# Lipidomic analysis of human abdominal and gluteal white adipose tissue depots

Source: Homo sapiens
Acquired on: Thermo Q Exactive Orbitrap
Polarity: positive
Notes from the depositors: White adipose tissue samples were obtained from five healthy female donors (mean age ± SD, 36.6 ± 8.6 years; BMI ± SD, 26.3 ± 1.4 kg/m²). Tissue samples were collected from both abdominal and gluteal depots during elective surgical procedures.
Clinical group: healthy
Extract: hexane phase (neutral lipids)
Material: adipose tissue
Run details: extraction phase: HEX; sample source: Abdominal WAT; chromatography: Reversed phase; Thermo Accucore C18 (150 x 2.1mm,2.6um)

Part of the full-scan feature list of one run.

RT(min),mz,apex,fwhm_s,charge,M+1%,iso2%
1.48,906.7777,5.8e4,40,-,-,-
1.48,287.1490,5.1e4,48,-,-,-
1.48,780.6364,5.0e4,50,-,-,-
1.48,340.2849,4.8e4,101,-,-,-
1.48,416.3016,4.8e4,24,-,-,-
1.48,328.2572,4.4e4,53,-,-,-
1.48,531.4101,3.7e4,27,-,-,-
1.48,286.8473,3.6e4,26,-,-,-
1.52,339.2172,3.4e5,11,-,-,-
1.52,337.2013,3.0e5,13,-,-,-
1.52,350.8930,1.5e5,130,-,-,-
1.52,602.4288,9.7e4,69,-,-,-
1.52,730.5234,8.7e4,250,-,-,-
1.52,361.1994,7.4e4,13,-,-,-
1.52,624.4424,6.7e4,48,-,-,-
1.52,263.1648,6.6e4,21,-,-,-
1.52,873.7757,5.3e4,136,-,-,-
1.52,424.8373,4.9e4,16,-,-,-
1.52,294.8677,4.7e4,58,-,-,-
1.52,369.8278,4.4e4,42,-,-,-
1.52,795.7263,4.4e4,37,-,-,-
1.52,766.6202,4.2e4,29,-,-,-
1.52,352.8376,4.1e4,19,-,-,-
1.52,908.7917,3.5e4,37,-,-,-
1.56,293.1755,1.1e6,11,1,16,-
1.56,338.2331,3.9e5,11,-,-,-
1.56,280.8908,7.1e4,189,-,-,-
1.56,340.8642,6.8e4,85,-,-,-
1.56,779.6598,3.9e4,50,-,-,-
1.56,312.2258,3.5e4,32,-,-,-
1.61,335.1260,1.2e6,13,1,22,-
1.61,351.1001,7.3e5,8,-,-,-
1.61,312.2539,6.5e5,11,-,-,-
1.61,329.2329,1.1e5,16,-,-,-
1.61,358.2956,4.2e4,48,-,-,-
1.65,313.1441,1.2e6,11,1,21,-
1.65,358.2019,1.2e6,11,1,26,-
1.65,302.3061,1.6e5,11,-,-,-
1.65,372.2746,5.4e4,16,-,-,-
1.70,269.2482,2.8e5,11,-,-,-
1.70,836.7353,4.7e4,56,-,-,-
1.70,319.2251,3.2e4,27,-,-,-
1.74,602.9318,4.2e4,13,-,-,-
1.79,267.1726,9.2e5,11,-,-,-
1.79,464.2869,2.1e5,11,-,-,-
1.79,367.2485,5.7e4,40,-,-,-
1.79,389.1126,4.3e4,19,-,-,-
1.79,863.7543,3.9e4,40,-,-,-
1.79,262.9264,3.9e4,35,-,-,-
1.79,425.8422,3.6e4,45,-,-,-
1.79,310.2235,3.4e4,32,-,-,-
1.83,324.2175,1.5e6,11,1,18,-
1.83,317.1156,8.3e5,11,-,-,-
1.83,253.1440,9.5e4,13,-,-,-
1.83,337.2743,5.3e4,67,-,-,-
1.83,323.9322,4.2e4,58,-,-,-
1.83,261.1116,3.5e4,27,-,-,-
1.87,444.3099,4.3e5,11,-,-,-
1.87,421.2336,3.7e5,11,-,-,-
1.87,698.5939,4.8e4,125,-,-,-
1.87,652.4130,4.7e4,69,-,-,-
1.87,780.6714,4.6e4,104,-,-,-
1.87,367.8833,4.4e4,27,-,-,-
1.87,668.5479,4.3e4,32,-,-,-
1.92,273.1854,1.0e5,13,-,-,-
1.92,420.8250,4.5e4,66,-,-,-
1.96,386.2904,8.0e4,11,-,-,-
1.96,732.5487,5.6e4,13,-,-,-
1.96,754.6203,4.3e4,50,-,-,-
2.01,688.5226,1.1e5,19,-,-,-
2.01,444.3327,8.4e4,27,-,-,-
2.01,400.3064,7.1e4,19,-,-,-
2.01,376.2709,3.6e4,19,-,-,-
2.05,644.4955,1.7e5,19,1,36,-
2.05,373.2760,4.4e4,35,-,-,-
2.05,766.5330,4.1e4,16,-,-,-
2.05,370.1293,3.7e4,13,-,-,-
2.10,722.5064,9.3e4,19,-,-,-
2.10,486.8686,6.1e4,117,-,-,-
2.10,435.8712,5.5e4,64,-,-,-
2.14,640.4644,1.2e6,562,-,-,-
2.14,600.4691,3.2e5,16,1,35,-
2.14,678.4801,2.1e5,19,1,35,23
2.14,598.4454,9.7e4,367,-,-,-
2.14,284.9083,6.8e4,133,-,-,-
2.14,308.2800,6.2e4,184,-,-,-
2.18,556.4430,5.0e5,19,1,32,-
2.18,634.4539,4.1e5,19,1,32,-
2.18,294.8790,1.3e5,373,-,-,-
2.18,340.2488,9.1e4,16,-,-,-
2.18,388.2699,5.0e4,16,-,-,-
2.18,339.2535,3.8e4,64,-,-,-
2.18,254.1393,3.5e4,32,-,-,-
2.23,590.4276,8.4e5,16,1,34,10
2.23,512.4169,6.5e5,19,1,33,-
2.23,325.2376,7.1e4,154,-,-,-
2.23,402.3588,5.7e4,43,-,-,-
2.23,656.5827,5.2e4,141,-,-,-
2.23,271.1907,3.7e4,13,-,-,-
2.27,425.2154,7.7e5,11,-,-,-
2.27,403.2335,7.7e5,11,-,-,-
2.27,448.2916,4.3e5,11,-,-,-
2.27,685.4942,3.8e5,556,1,25,-
2.27,417.3019,2.5e5,447,-,-,-
2.27,279.1960,7.6e4,40,-,-,-
2.27,549.3811,5.0e4,112,-,-,-
2.27,270.3161,4.8e4,51,-,-,-
2.27,834.6159,4.6e4,53,-,-,-
2.27,482.8565,4.0e4,53,-,-,-
2.32,552.4120,1.4e6,765,1,33,-
2.32,596.4383,1.4e6,743,1,33,-
2.32,468.3905,1.0e6,16,1,28,-
2.32,728.5173,7.0e5,751,-,-,-
2.32,379.8565,8.7e4,218,-,-,-
2.32,304.8961,7.2e4,224,-,-,-
2.32,774.5498,5.6e4,154,-,-,-
2.32,376.3249,4.9e4,56,-,-,-
2.32,509.8758,3.5e4,27,-,-,-
2.36,508.3857,1.3e6,709,1,30,6
2.36,424.3640,1.3e6,16,1,25,-
2.36,641.4679,4.3e5,690,-,-,-
2.36,323.2221,1.9e5,16,-,-,-
2.36,287.2222,1.3e5,16,-,-,-
2.36,369.2642,8.6e4,157,-,-,-
2.36,507.3306,6.7e4,11,-,-,-
2.36,258.2069,4.8e4,96,-,-,-
2.36,485.3469,4.8e4,11,-,-,-
2.36,381.2628,4.7e4,19,-,-,-
2.36,316.2124,4.0e4,27,-,-,-
2.41,772.5436,4.4e5,717,-,-,-
2.41,441.3213,1.8e5,16,-,-,-
2.41,360.3114,5.1e4,59,-,-,-
2.41,531.4097,4.4e4,43,-,-,-
2.41,423.2756,4.1e4,29,-,-,-
2.45,380.3377,8.2e5,19,1,22,-
2.45,363.3110,2.2e5,19,-,-,-
2.45,486.3798,1.8e5,21,-,-,-
2.45,463.3038,9.5e4,13,-,-,-
2.45,293.2481,8.1e4,13,-,-,-
2.45,377.3103,6.9e4,175,-,-,-
2.45,447.8448,5.3e4,114,-,-,-
2.45,754.6200,4.5e4,32,-,-,-
2.45,725.6134,4.0e4,35,-,-,-
2.45,818.5764,3.7e4,32,-,-,-
2.45,316.2489,3.5e4,24,-,-,-
2.50,397.2956,6.0e5,16,1,25,-
2.50,442.3535,3.0e5,16,1,30,-
2.50,340.2489,2.5e5,13,-,-,-
2.50,421.3364,1.8e5,285,-,-,-
2.50,419.2776,1.6e5,19,-,-,-
2.50,368.2802,1.2e5,13,-,-,-
2.50,329.2802,1.1e5,19,-,-,-
2.50,271.1544,9.8e4,24,-,-,-
2.50,466.3644,5.9e4,90,-,-,-
2.50,548.3471,5.1e4,122,-,-,-
2.50,404.3380,4.8e4,96,-,-,-
2.50,374.0637,4.6e4,43,-,-,-
2.54,336.3113,3.8e5,19,1,18,-
2.54,554.4188,9.3e4,221,-,-,-
2.54,356.2788,7.1e4,115,-,-,-
2.54,768.6348,4.3e4,21,-,-,-
2.58,388.2621,1.4e6,8,-,-,-
2.58,398.3272,5.0e5,16,1,24,-
2.58,329.1728,3.6e5,11,-,-,-
2.58,307.1909,3.2e5,13,-,-,-
2.58,375.2510,2.9e5,16,1,24,-
2.58,376.3066,2.8e5,290,-,-,-
2.58,906.8463,4.7e4,117,-,-,-
2.58,517.3942,4.5e4,21,-,-,-
2.58,668.5477,4.1e4,27,-,-,-
2.63,331.2248,1.7e5,16,-,-,-
2.63,326.2693,1.2e5,16,-,-,-
2.63,320.3163,5.4e4,11,-,-,-
2.63,373.2756,5.1e4,21,-,-,-
2.67,311.2950,2.7e5,13,-,-,-
2.67,356.3530,1.2e5,16,-,-,-
2.67,688.5221,8.7e4,13,-,-,-
2.67,624.4420,6.0e4,69,-,-,-
2.67,418.3171,5.5e4,11,-,-,-
2.67,646.9569,4.9e4,27,-,-,-
2.67,305.2473,3.8e4,48,-,-,-
2.72,644.4954,1.4e5,19,-,-,-
2.72,299.2222,1.3e5,16,-,-,-
2.72,448.4158,1.0e5,11,-,-,-
2.72,287.2418,4.7e4,61,-,-,-
2.72,422.2904,4.2e4,19,-,-,-
2.72,299.1856,3.9e4,11,-,-,-
2.72,368.8831,3.7e4,37,-,-,-
2.72,279.0940,3.7e4,13,-,-,-
2.85,408.2308,3.0e5,13,1,25,-
2.85,362.8663,1.4e5,365,-,-,-
2.85,470.3512,1.1e5,197,-,-,-
2.85,557.4460,9.8e4,16,-,-,-
2.85,363.1725,9.6e4,13,-,-,-
2.85,428.3378,7.5e4,37,-,-,-
2.85,385.1544,6.6e4,13,-,-,-
2.85,345.2643,5.2e4,125,-,-,-
2.85,396.3686,4.7e4,29,-,-,-
2.85,668.4690,4.6e4,24,-,-,-
2.85,518.3705,4.3e4,80,-,-,-
2.89,690.4586,1.4e5,11,-,-,-
2.89,588.4119,8.9e4,16,-,-,-
2.89,646.4550,7.2e4,51,-,-,-
2.89,384.3116,6.6e4,13,-,-,-
2.89,838.7494,5.0e4,136,-,-,-
2.89,287.1491,4.6e4,80,-,-,-
2.94,463.1317,1.4e5,27,1,45,-
2.94,508.1898,8.4e4,21,-,-,-
2.94,480.1582,8.1e4,24,-,-,-
2.94,536.8922,8.0e4,130,-,-,-
2.94,558.9050,7.5e4,130,-,-,-
2.94,371.1020,5.4e4,11,-,-,-
2.94,271.1908,4.1e4,45,-,-,-
2.98,570.4584,4.0e5,245,1,32,-
2.98,402.2858,1.5e5,8,-,-,-
2.98,469.3941,1.4e5,16,-,-,-
2.98,544.3863,1.3e5,13,-,-,-
2.98,311.1858,8.8e4,13,-,-,-
2.98,386.2906,7.4e4,11,-,-,-
2.98,426.3248,5.3e4,53,-,-,-
2.98,862.7866,4.9e4,125,-,-,-
2.98,435.8709,3.9e4,24,-,-,-
3.03,604.4432,2.8e5,11,-,-,-
3.03,323.2222,1.8e5,13,-,-,-
3.03,356.3892,6.6e4,96,-,-,-
3.07,424.3641,5.7e5,16,1,26,-
3.07,448.3397,9.2e4,112,-,-,-
3.07,470.8533,7.5e4,112,-,-,-
3.07,450.3219,6.5e4,67,-,-,-
3.07,360.3632,6.4e4,11,-,-,-
3.07,427.2463,5.7e4,48,-,-,-
3.12,358.3685,5.2e5,56,-,-,-
3.12,526.4324,5.1e5,226,1,33,-
3.12,289.2742,1.3e5,107,-,-,-
3.12,500.3595,1.3e5,13,-,-,-
3.12,411.1727,9.3e4,88,-,-,-
3.12,456.2308,7.4e4,40,-,-,-
3.12,624.9436,5.4e4,64,-,-,-
3.16,464.3594,1.2e6,624,1,27,-
3.16,380.3377,5.8e5,16,1,21,-
3.16,560.4168,4.7e5,13,1,34,-
3.16,363.3108,2.6e5,16,-,-,-
3.16,530.3700,1.7e5,11,-,-,-
3.16,834.6151,5.6e4,72,-,-,-
3.16,272.2224,4.9e4,48,-,-,-
3.20,330.3371,2.1e5,157,-,-,-
3.20,311.2570,1.1e5,155,-,-,-
3.20,391.8299,5.2e4,104,-,-,-
3.25,482.4062,5.9e5,232,1,29,-
3.25,336.3112,5.3e5,16,1,20,-
3.25,319.2847,5.1e5,13,1,19,-
3.25,456.3328,2.1e5,11,-,-,-
3.25,790.5894,8.8e4,197,-,-,-
3.25,306.3005,5.8e4,67,-,-,-
3.25,261.1116,4.4e4,32,-,-,-
3.29,516.3907,6.4e5,13,1,29,-
3.29,352.3215,1.7e5,16,-,-,-
3.29,376.2703,1.4e5,16,-,-,-
3.29,655.4212,1.1e5,11,-,-,-
3.29,642.4715,1.1e5,290,-,-,-
3.29,374.3032,8.5e4,11,-,-,-
3.29,602.9307,6.0e4,56,-,-,-
3.29,369.3844,5.9e4,27,-,-,-
3.34,659.5142,8.5e4,144,-,-,-
3.34,492.8665,6.1e4,178,-,-,-
3.34,576.3780,5.7e4,43,-,-,-
3.34,747.5667,5.5e4,51,-,-,-
3.34,505.1286,5.3e4,29,-,-,-
3.34,363.1723,5.2e4,53,-,-,-
3.34,688.5222,4.9e4,35,-,-,-
3.34,371.3161,4.0e4,32,-,-,-
3.38,275.2585,3.6e5,13,-,-,-
3.38,728.4889,2.3e5,11,-,-,-
3.38,292.2850,9.5e4,11,-,-,-
3.38,320.3162,8.0e4,16,-,-,-
3.38,408.2861,6.3e4,120,-,-,-
3.38,314.3421,6.2e4,32,-,-,-
3.38,385.3793,6.0e4,56,-,-,-
3.38,894.8085,5.6e4,144,-,-,-
3.38,552.3950,4.7e4,130,-,-,-
3.38,356.2784,4.6e4,35,-,-,-
3.38,603.5353,4.5e4,40,-,-,-
3.38,585.4775,4.5e4,27,-,-,-
3.43,702.4948,1.5e6,11,1,47,-
3.43,284.3317,8.6e5,216,1,22,-
3.43,472.3641,7.9e5,11,1,26,-
3.43,438.3799,7.5e5,149,-,-,-
3.43,420.3329,7.1e5,613,-,-,-
3.43,315.2324,4.8e5,8,-,-,-
3.43,700.4592,2.8e5,11,-,-,-
3.43,721.3899,2.5e5,11,-,-,-
3.43,267.1231,2.4e5,11,-,-,-
3.43,705.4151,2.1e5,11,-,-,-
3.43,412.3062,1.6e5,11,-,-,-
3.43,378.3216,1.2e5,11,-,-,-
3.43,696.5790,5.9e4,170,-,-,-
3.43,862.7868,5.7e4,21,-,-,-
3.43,736.6100,5.6e4,157,-,-,-
3.43,586.5421,5.6e4,85,-,-,-
3.43,513.0957,5.4e4,90,-,-,-
3.43,754.6549,5.0e4,152,-,-,-
3.43,331.3405,4.8e4,69,-,-,-
3.47,658.5112,2.4e5,213,-,-,-
3.47,746.5638,1.3e5,184,-,-,-
3.47,491.1129,7.5e4,192,-,-,-
3.47,499.0798,6.3e4,152,-,-,-
3.47,734.0211,5.9e4,21,-,-,-
3.47,337.2741,5.5e4,75,-,-,-
3.51,252.2174,4.5e4,35,-,-,-
3.56,337.2354,1.2e6,11,-,-,-
3.56,360.3114,8.1e5,11,-,-,-
3.56,332.2800,3.6e5,11,-,-,-
3.56,618.3499,5.2e4,24,-,-,-
3.56,873.7761,4.8e4,21,-,-,-
3.60,428.3381,5.7e5,13,1,26,-
3.60,333.3004,1.7e5,133,-,-,-
3.60,474.3437,5.5e4,181,-,-,-
3.65,394.3535,6.2e5,96,-,-,-
3.65,430.3901,3.8e5,21,1,25,-
3.65,485.3614,2.2e5,13,-,-,-
3.65,703.5407,5.9e4,157,-,-,-
3.65,888.7662,4.8e4,170,-,-,-
3.69,615.4872,1.1e5,144,-,-,-
3.69,638.3097,7.0e4,109,-,-,-
3.69,336.1293,6.3e4,93,-,-,-
3.74,395.7904,7.5e4,181,-,-,-
3.74,385.1544,5.2e4,13,-,-,-
3.74,447.8446,4.7e4,16,-,-,-
3.78,357.3118,3.0e5,11,-,-,-
3.78,377.3269,1.4e5,210,-,-,-
3.78,484.4167,7.7e4,11,-,-,-
3.83,345.2642,6.4e4,67,-,-,-
3.83,528.4259,6.3e4,173,-,-,-
3.83,668.5475,4.9e4,27,-,-,-
3.83,557.4450,4.8e4,24,-,-,-
3.87,654.3332,7.3e5,149,1,36,-
3.87,384.3115,3.6e5,11,-,-,-
3.87,337.2356,2.8e5,13,-,-,-
3.87,418.3173,2.7e5,8,1,21,-
3.87,637.3062,2.0e5,112,-,-,-
3.87,466.4267,1.9e5,13,-,-,-
3.87,446.3486,1.2e5,264,-,-,-
3.87,672.5265,1.0e5,48,-,-,-
3.87,668.4849,6.8e4,29,-,-,-
3.87,838.7492,4.9e4,24,-,-,-
3.87,261.1117,4.8e4,37,-,-,-
3.91,399.1787,5.6e5,290,1,21,-
3.91,300.2903,4.9e5,517,-,-,-
3.91,375.3224,3.3e5,170,1,23,-
3.91,353.3422,2.2e5,13,-,-,-
3.91,484.4374,1.2e5,13,-,-,-
3.91,509.8760,4.7e4,19,-,-,-
3.96,350.3271,3.2e5,115,1,24,-
3.96,682.3644,3.2e5,189,1,38,-
3.96,628.4999,1.2e5,64,-,-,-
3.96,328.3579,1.0e5,96,-,-,-
3.96,453.3437,9.5e4,235,-,-,-
3.96,373.9004,9.1e4,477,-,-,-
3.96,430.8546,5.9e4,165,-,-,-
3.96,261.2219,4.9e4,61,-,-,-
4.00,256.2640,2.4e5,16,-,-,-
4.05,298.3474,2.0e5,181,-,-,-
4.05,584.4740,2.0e5,109,1,32,-
4.05,385.8737,4.9e4,35,-,-,-
4.09,554.1772,3.3e5,21,1,55,35
4.09,371.1019,1.3e5,19,-,-,-
4.09,313.3664,1.0e5,485,-,-,-
4.09,363.8711,6.0e4,218,-,-,-
4.09,739.6290,5.9e4,197,-,-,-
4.09,372.1668,5.8e4,125,-,-,-
4.09,429.1230,4.8e4,13,-,-,-
4.14,358.3686,5.4e5,99,1,25,-
4.14,540.4479,2.8e5,107,1,29,-
4.14,518.3701,2.5e5,13,-,-,-
4.14,472.3642,5.7e4,27,-,-,-
4.18,430.3901,3.7e5,16,-,-,-
4.18,429.2617,6.8e4,109,-,-,-
4.18,315.2728,5.7e4,194,-,-,-
4.18,580.4350,4.7e4,19,-,-,-
4.22,384.2082,8.7e5,453,-,-,-
4.22,496.4219,3.8e5,123,1,26,-
4.22,579.9295,2.4e5,115,-,-,-
4.22,392.2656,2.2e5,224,-,-,-
4.22,513.8901,1.9e5,107,-,-,-
4.22,689.4933,1.8e5,99,-,-,-
4.22,505.8584,6.7e4,21,-,-,-
4.22,755.5332,5.8e4,45,-,-,-
4.22,904.6221,4.6e4,13,-,-,-
4.27,733.5198,8.5e4,90,-,-,-
4.27,460.2937,5.6e4,61,-,-,-
4.31,711.5062,1.3e5,83,2,76,-
4.31,920.8267,5.4e4,19,-,-,-
4.36,452.3956,4.3e5,93,1,28,-
4.36,513.3885,3.4e5,107,-,-,-
4.36,689.9949,1.2e5,104,-,-,-
4.40,645.4670,2.7e5,99,2,75,-
4.40,667.4802,2.1e5,80,2,72,-
4.40,385.3792,8.1e4,13,-,-,-
4.40,602.4448,7.9e4,43,-,-,-
4.45,408.3693,4.9e5,46,1,24,-
